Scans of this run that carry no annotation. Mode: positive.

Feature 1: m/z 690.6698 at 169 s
x=183.149 y=45
x=211.145 y=43
x=217.086 y=58
x=229.157 y=100
x=245.132 y=44
x=269.106 y=41
x=331.167 y=46
x=363.173 y=44
x=428.220 y=56
x=429.206 y=56

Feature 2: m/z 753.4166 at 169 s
x=215.140 y=100
x=226.117 y=61
x=229.156 y=57
x=230.118 y=29
x=340.160 y=70
x=341.165 y=27
x=453.252 y=41
x=454.244 y=25
x=540.267 y=23
x=638.351 y=31

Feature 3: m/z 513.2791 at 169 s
x=120.081 y=44
x=171.151 y=22
x=209.093 y=29
x=214.137 y=32
x=245.118 y=100
x=246.121 y=25
x=342.180 y=47
x=358.208 y=32
x=427.267 y=24
x=455.263 y=39

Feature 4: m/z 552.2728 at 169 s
x=136.072 y=28
x=183.152 y=34
x=229.152 y=38
x=230.115 y=100
x=245.123 y=28
x=263.138 y=29
x=296.136 y=29
x=342.147 y=28
x=439.192 y=84
x=552.281 y=45

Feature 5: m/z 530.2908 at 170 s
x=70.066 y=5
x=120.080 y=9
x=127.087 y=23
x=155.080 y=31
x=183.148 y=4
x=186.122 y=5
x=217.133 y=6
x=229.155 y=100
x=230.158 y=6
x=284.130 y=9

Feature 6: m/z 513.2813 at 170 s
x=98.059 y=15
x=120.081 y=25
x=171.147 y=43
x=209.091 y=15
x=217.134 y=33
x=245.118 y=100
x=342.183 y=41
x=427.269 y=19
x=455.266 y=28
x=472.291 y=15

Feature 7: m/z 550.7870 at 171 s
x=136.076 y=14
x=155.082 y=14
x=183.149 y=30
x=230.115 y=100
x=235.145 y=16
x=245.131 y=12
x=252.134 y=11
x=263.137 y=18
x=337.225 y=30
x=365.225 y=17

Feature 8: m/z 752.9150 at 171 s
x=84.040 y=14
x=211.144 y=22
x=212.111 y=22
x=215.140 y=100
x=226.121 y=18
x=340.163 y=43
x=344.185 y=22
x=391.236 y=18
x=453.240 y=21
x=454.239 y=16

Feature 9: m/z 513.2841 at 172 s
x=120.081 y=29
x=171.150 y=27
x=217.135 y=37
x=245.120 y=100
x=246.121 y=14
x=342.182 y=41
x=358.214 y=15
x=427.269 y=22
x=455.266 y=27
x=472.291 y=16

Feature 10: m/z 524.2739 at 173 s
x=70.063 y=26
x=72.080 y=29
x=171.149 y=100
x=199.149 y=27
x=245.121 y=23
x=376.683 y=85
x=377.184 y=29
x=425.207 y=52
x=480.254 y=29
x=508.245 y=36

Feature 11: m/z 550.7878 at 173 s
x=155.082 y=32
x=183.150 y=29
x=217.135 y=17
x=230.114 y=100
x=231.118 y=15
x=235.147 y=18
x=245.131 y=16
x=252.136 y=20
x=337.225 y=40
x=399.203 y=14

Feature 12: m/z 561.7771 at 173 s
x=129.100 y=14
x=136.074 y=81
x=217.136 y=100
x=230.113 y=23
x=235.144 y=31
x=245.128 y=34
x=342.178 y=23
x=344.182 y=20
x=359.209 y=19
x=431.221 y=17

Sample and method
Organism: Pseudomonas aeruginosa
MS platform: microTOF LC
Run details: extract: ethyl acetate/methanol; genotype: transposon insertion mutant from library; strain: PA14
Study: P aeruginosa PA14 transposon library ethyl acetate/methanol extractions
Tags: proteomics
MassIVE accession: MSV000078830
